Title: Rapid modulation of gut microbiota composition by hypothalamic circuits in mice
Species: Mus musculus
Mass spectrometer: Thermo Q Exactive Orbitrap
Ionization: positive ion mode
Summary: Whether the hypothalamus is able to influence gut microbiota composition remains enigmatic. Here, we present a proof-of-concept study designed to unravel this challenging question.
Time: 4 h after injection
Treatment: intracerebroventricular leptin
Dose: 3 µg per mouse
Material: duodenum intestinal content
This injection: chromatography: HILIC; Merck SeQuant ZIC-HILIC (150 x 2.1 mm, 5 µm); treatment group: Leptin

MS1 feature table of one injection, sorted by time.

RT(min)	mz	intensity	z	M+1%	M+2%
10.13	391.218	2.0e5	-	-	-
10.13	440.336	1.9e5	-	-	-
10.18	75.076	1.2e6	-	-	-
10.18	104.070	1.2e6	-	-	-
10.18	74.096	1.0e6	-	-	-
10.18	245.161	1.0e6	-	-	-
10.18	79.990	4.4e5	-	-	-
10.18	152.071	4.3e5	-	-	-
10.18	71.069	4.1e5	-	-	-
10.18	302.171	2.3e5	-	-	-
10.18	405.234	1.1e5	-	-	-
10.23	161.092	1.2e6	-	-	-
10.23	407.159	7.7e5	-	-	-
10.23	417.234	2.2e5	-	-	-
10.23	444.245	2.1e5	-	-	-
10.23	347.192	1.9e5	-	-	-
10.23	402.234	1.0e5	-	-	-
10.23	703.574	8.6e4	-	-	-
10.29	262.128	1.6e6	-	-	-
10.29	76.076	1.2e6	-	-	-
10.29	141.066	1.0e6	-	-	-
10.29	334.139	1.0e6	-	-	-
10.29	196.097	5.2e5	-	-	-
10.29	115.087	4.9e5	-	-	-
10.29	122.027	4.5e5	-	-	-
10.34	515.282	8.4e5	1	25	-
10.34	105.068	6.9e5	-	-	-
10.34	290.171	5.4e5	-	-	-
10.34	66.034	3.4e5	-	-	-
10.34	120.056	2.9e5	-	-	-
10.34	127.087	2.8e5	-	-	-
10.34	318.166	2.2e5	-	-	-
10.34	521.512	1.1e5	-	-	-
10.39	79.029	7.7e5	-	-	-
10.39	88.112	6.6e5	-	-	-
10.39	377.203	4.4e5	-	-	-
10.39	373.207	3.5e5	-	-	-
10.39	142.123	2.9e5	-	-	-
10.39	274.022	2.1e5	-	-	-
10.39	124.059	2.0e5	-	-	-
10.39	146.092	1.5e5	-	-	-
10.39	151.097	1.2e5	-	-	-
10.39	93.045	9.5e4	-	-	-
10.39	83.051	7.8e4	-	-	-
10.45	74.096	1.7e6	-	-	-
10.45	132.097	8.8e5	-	-	-
10.45	138.116	6.5e5	-	-	-
10.45	74.060	6.3e5	-	-	-
10.45	144.065	4.0e5	-	-	-
10.45	132.096	3.9e5	-	-	-
10.45	132.062	3.6e5	-	-	-
10.45	123.097	3.4e5	-	-	-
10.45	376.321	3.2e5	-	-	-
10.45	106.086	3.1e5	-	-	-
10.45	126.034	3.0e5	-	-	-
10.45	134.109	3.0e5	-	-	-
10.45	83.040	2.8e5	-	-	-
10.45	320.181	2.5e5	-	-	-
10.45	200.164	2.3e5	-	-	-
10.45	128.107	2.2e5	-	-	-
10.45	85.028	2.0e5	-	-	-
10.45	129.102	1.5e5	-	-	-
10.45	209.092	1.4e5	-	-	-
10.45	106.052	1.3e5	-	-	-
10.45	96.057	8.8e4	-	-	-
10.50	162.169	1.7e6	-	-	-
10.50	162.124	1.4e6	-	-	-
10.50	103.039	1.2e6	-	-	-
10.50	162.099	1.1e6	-	-	-
10.50	267.133	4.3e5	-	-	-
10.50	60.081	3.8e5	-	-	-
10.50	225.098	2.0e5	-	-	-
10.50	194.118	2.0e5	-	-	-
10.50	100.112	1.9e5	-	-	-
10.50	145.134	1.4e5	-	-	-
10.50	155.118	1.1e5	-	-	-
10.50	496.339	1.1e5	-	-	-
10.55	162.102	1.5e6	-	-	-
10.55	82.048	1.1e6	-	-	-
10.55	88.112	7.8e5	-	-	-
10.55	184.094	6.9e5	-	-	-
10.55	83.058	6.3e5	-	-	-
10.55	616.329	5.0e5	-	-	-
10.55	83.081	2.6e5	-	-	-
10.55	158.117	2.5e5	-	-	-
10.55	409.244	2.1e5	-	-	-
10.55	157.109	1.9e5	-	-	-
10.55	331.197	1.9e5	-	-	-
10.55	81.042	1.6e5	-	-	-
10.55	357.355	1.4e5	-	-	-
10.55	92.002	1.4e5	-	-	-
10.55	73.088	9.6e4	-	-	-
10.55	92.037	9.2e4	-	-	-
10.60	246.145	1.6e6	-	-	-
10.60	105.042	1.6e6	-	-	-
10.60	133.032	9.8e5	-	-	-
10.60	260.160	9.0e5	-	-	-
10.60	108.068	7.1e5	-	-	-
10.60	152.054	6.9e5	-	-	-
10.60	602.315	6.6e5	-	-	-
10.60	121.065	6.5e5	-	-	-
10.60	133.099	5.3e5	-	-	-
10.60	276.155	5.1e5	-	-	-
10.60	162.138	4.9e5	-	-	-
10.60	129.105	4.4e5	-	-	-
10.60	92.110	4.3e5	-	-	-
10.60	77.091	3.9e5	-	-	-
10.60	607.309	3.6e5	-	-	-
10.60	148.097	3.6e5	-	-	-
10.60	162.095	3.6e5	-	-	-
10.60	126.055	3.5e5	-	-	-
10.60	213.123	3.5e5	-	-	-
10.60	142.086	2.7e5	-	-	-
10.60	117.102	2.4e5	-	-	-
10.60	79.042	2.2e5	-	-	-
10.60	234.149	1.9e5	-	-	-
10.60	136.043	1.8e5	-	-	-
10.60	82.053	1.3e5	-	-	-
10.60	60.080	1.3e5	-	-	-
10.60	104.053	1.1e5	-	-	-
10.60	112.076	1.1e5	-	-	-
10.66	144.982	9.0e5	-	-	-
10.66	67.042	7.3e5	-	-	-
10.66	94.053	6.1e5	-	-	-
10.66	176.128	2.6e5	-	-	-
10.66	138.048	2.2e5	-	-	-
10.66	192.102	1.4e5	-	-	-
10.71	80.008	3.3e5	-	-	-
10.71	146.165	3.3e5	-	-	-
10.71	67.029	1.6e5	-	-	-
10.71	79.970	1.3e5	-	-	-
10.71	189.052	1.0e5	-	-	-
10.76	187.108	1.5e6	-	-	-
10.76	79.992	1.2e6	-	-	-
10.76	117.066	8.3e5	-	-	-
10.76	156.042	3.6e5	-	-	-
10.76	121.016	2.0e5	-	-	-
10.76	63.057	1.9e5	-	-	-
10.76	106.951	1.4e5	-	-	-
10.76	103.087	1.2e5	-	-	-
10.76	140.047	9.8e4	-	-	-
10.76	233.149	5.0e4	-	-	-
10.81	292.845	1.2e6	-	-	-
10.81	80.987	5.7e5	-	-	-
10.81	152.022	2.3e5	-	-	-
10.81	116.075	2.2e5	-	-	-
10.81	112.896	2.2e5	-	-	-
10.81	190.912	1.9e5	-	-	-
10.81	403.218	1.4e5	-	-	-
10.81	139.915	1.1e5	-	-	-
10.92	165.976	1.4e6	-	-	-
10.92	185.960	3.3e5	-	-	-
10.92	132.905	9.8e4	-	-	-
10.92	140.082	6.5e4	-	-	-
10.97	127.019	9.7e5	-	-	-
10.97	74.060	9.6e5	-	-	-
10.97	141.066	8.6e5	-	-	-
10.97	310.176	8.5e5	1	24	-
10.97	157.097	6.0e5	-	-	-
10.97	284.160	3.2e5	-	-	-
10.97	418.229	9.7e4	-	-	-
10.97	82.053	8.6e4	-	-	-
10.97	68.050	7.1e4	-	-	-
11.03	148.004	1.2e6	-	-	-
11.03	147.076	3.6e5	-	-	-
11.03	188.103	3.4e5	-	-	-
11.03	444.245	3.2e5	-	-	-
11.03	152.082	7.4e4	-	-	-
11.08	162.076	1.4e6	-	-	-
11.08	215.070	6.7e5	-	-	-
11.08	215.139	5.2e5	-	-	-
11.08	402.235	3.4e5	-	-	-
11.08	131.081	2.3e5	-	-	-
11.08	245.186	2.3e5	-	-	-
11.08	147.113	1.6e5	-	-	-
11.08	432.245	1.5e5	-	-	-
11.14	117.074	1.7e6	-	-	-
11.14	90.033	1.4e6	-	-	-
11.14	502.262	1.3e6	1	24	-
11.14	117.066	7.6e5	-	-	-
11.14	347.192	5.6e5	-	-	-
11.14	132.096	5.4e5	-	-	-
11.14	203.139	4.4e5	-	-	-
11.14	116.107	3.9e5	-	-	-
11.14	219.134	3.8e5	-	-	-
11.14	124.073	3.0e5	-	-	-
11.14	758.570	2.9e5	1	54	-
11.14	786.600	2.6e5	-	-	-
11.14	116.066	2.1e5	-	-	-
11.14	114.055	2.0e5	-	-	-
11.14	107.065	1.9e5	-	-	-
11.14	306.165	1.9e5	-	-	-
11.14	177.102	1.9e5	-	-	-
11.14	782.568	1.9e5	-	-	-
11.14	184.073	1.5e5	-	-	-
11.14	288.155	1.2e5	-	-	-
11.14	80.037	5.8e4	-	-	-
11.19	241.154	1.5e6	-	-	-
11.19	727.373	1.2e6	-	-	-
11.19	239.102	3.4e5	-	-	-
